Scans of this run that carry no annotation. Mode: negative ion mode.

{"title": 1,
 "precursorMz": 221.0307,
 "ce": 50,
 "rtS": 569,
 "mz": [52.001,59.014,110.097,115.921,138.911,156.921,178.984,201.071,202.079,203.052,203.087,221.032],
 "height": [3,19,3,8,7,35,8,29,100,3,90,5]}

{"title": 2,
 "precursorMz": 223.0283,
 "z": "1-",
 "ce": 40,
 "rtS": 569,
 "mz": [61.988,74.991,75.990,93.001,148.148,149.010,150.010,201.071,202.079,203.087,205.885,207.997],
 "height": [12,19,5,6,3,5,12,28,95,100,4,6]}

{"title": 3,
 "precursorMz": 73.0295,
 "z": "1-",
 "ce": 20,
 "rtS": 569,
 "mz": [54.768],
 "height": [100]}

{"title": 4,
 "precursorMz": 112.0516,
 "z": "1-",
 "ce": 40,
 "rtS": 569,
 "mz": [84.626,88.327,88.711,96.550,97.932],
 "height": [17,18,21,22,100]}

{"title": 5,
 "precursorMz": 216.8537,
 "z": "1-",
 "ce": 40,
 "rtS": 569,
 "mz": [59.014,61.988,99.926,116.929,174.993,199.851,201.072,202.079,203.087,216.854],
 "height": [11,4,5,73,3,100,13,36,36,58]}

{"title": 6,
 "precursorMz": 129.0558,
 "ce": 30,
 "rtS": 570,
 "mz": [69.938,129.056],
 "height": [40,100]}

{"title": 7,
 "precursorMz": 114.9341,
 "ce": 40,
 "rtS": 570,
 "mz": [84.939,97.931,99.926,114.934],
 "height": [2,21,3,100]}

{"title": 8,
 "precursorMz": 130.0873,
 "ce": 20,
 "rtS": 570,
 "mz": [80.395,81.441,91.227,119.704,130.087],
 "height": [3,3,3,3,100]}

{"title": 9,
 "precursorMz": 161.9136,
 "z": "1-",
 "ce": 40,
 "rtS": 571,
 "mz": [56.241,66.010,100.331],
 "height": [65,100,66]}

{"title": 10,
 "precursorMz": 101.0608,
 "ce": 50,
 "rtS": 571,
 "mz": [56.522,76.608,98.106],
 "height": [100,98,92]}

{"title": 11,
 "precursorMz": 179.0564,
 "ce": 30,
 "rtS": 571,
 "mz": [67.202,77.286,176.056],
 "height": [100,91,84]}

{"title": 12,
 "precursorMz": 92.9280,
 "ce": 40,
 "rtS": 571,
 "mz": [64.007,65.015,66.010],
 "height": [8,100,72]}

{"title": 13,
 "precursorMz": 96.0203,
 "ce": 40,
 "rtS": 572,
 "mz": [51.113,53.173,55.482,59.501,62.493,69.756,76.398,90.332,96.021],
 "height": [1,2,2,2,2,2,2,2,100]}

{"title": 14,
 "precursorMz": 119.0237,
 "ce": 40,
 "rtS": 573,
 "mz": [55.956,66.010,71.098,77.919,92.013,92.027,93.021],
 "height": [7,100,6,7,24,6,23]}

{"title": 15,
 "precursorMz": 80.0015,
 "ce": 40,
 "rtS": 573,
 "mz": [54.107,59.280,80.002],
 "height": [2,2,100]}

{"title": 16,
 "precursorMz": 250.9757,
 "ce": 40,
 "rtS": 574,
 "mz": [84.991,201.072,202.079,203.088],
 "height": [4,100,68,38]}

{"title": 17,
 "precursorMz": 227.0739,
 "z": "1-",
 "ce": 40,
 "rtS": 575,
 "mz": [201.072,202.079,203.088,219.081],
 "height": [100,74,37,5]}

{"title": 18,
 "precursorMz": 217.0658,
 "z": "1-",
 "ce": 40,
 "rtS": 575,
 "mz": [201.072,202.079,203.088,217.067],
 "height": [100,62,33,21]}

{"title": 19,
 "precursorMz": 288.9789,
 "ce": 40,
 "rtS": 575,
 "mz": [201.048,201.072,202.079,203.088,219.081],
 "height": [3,100,61,35,3]}

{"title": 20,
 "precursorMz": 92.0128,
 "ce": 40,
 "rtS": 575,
 "mz": [65.015,66.010,85.593],
 "height": [60,100,16]}

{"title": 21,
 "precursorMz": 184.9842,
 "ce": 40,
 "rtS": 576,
 "mz": [85.342,96.654,121.022],
 "height": [100,86,84]}

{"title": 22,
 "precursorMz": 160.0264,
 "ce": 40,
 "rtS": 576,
 "mz": [61.082,66.010,90.011,108.032,117.021,118.017,133.028,145.027,160.028],
 "height": [4,19,4,5,5,12,100,5,8]}

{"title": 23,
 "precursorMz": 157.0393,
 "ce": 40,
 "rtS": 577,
 "mz": [51.159,63.346,75.821,120.924,157.040],
 "height": [18,22,19,20,100]}

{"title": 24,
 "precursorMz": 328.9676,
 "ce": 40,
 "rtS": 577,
 "mz": [162.985,201.073,202.079,203.088,305.287],
 "height": [5,100,69,29,4]}

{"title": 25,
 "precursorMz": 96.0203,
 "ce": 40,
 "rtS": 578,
 "mz": [67.043,75.667,96.021],
 "height": [2,2,100]}

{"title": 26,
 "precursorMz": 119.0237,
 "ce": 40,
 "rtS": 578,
 "mz": [54.265,66.010,87.997],
 "height": [38,100,51]}

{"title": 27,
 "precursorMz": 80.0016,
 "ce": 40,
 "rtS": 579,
 "mz": [53.506,62.476,71.447,80.002],
 "height": [1,2,2,100]}

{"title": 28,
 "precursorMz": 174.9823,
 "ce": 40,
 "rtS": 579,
 "mz": [50.814,51.771,70.246,108.991,153.552,174.984],
 "height": [34,38,41,100,34,73]}

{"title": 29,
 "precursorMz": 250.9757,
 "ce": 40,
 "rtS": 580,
 "mz": [84.991,201.072,202.079,203.088],
 "height": [3,100,57,33]}

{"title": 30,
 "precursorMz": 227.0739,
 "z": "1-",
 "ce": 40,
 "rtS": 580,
 "mz": [201.072,202.079,203.089,219.082],
 "height": [100,59,31,3]}

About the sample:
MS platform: Thermo Orbitrap Exploris 120
Sample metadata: run type: pooled QC; material: Colon; chromatography: HILIC; Atlantis Premier BEH Z-HILIC Column (2.1 × 100 mm, 1.7 μm)
Project: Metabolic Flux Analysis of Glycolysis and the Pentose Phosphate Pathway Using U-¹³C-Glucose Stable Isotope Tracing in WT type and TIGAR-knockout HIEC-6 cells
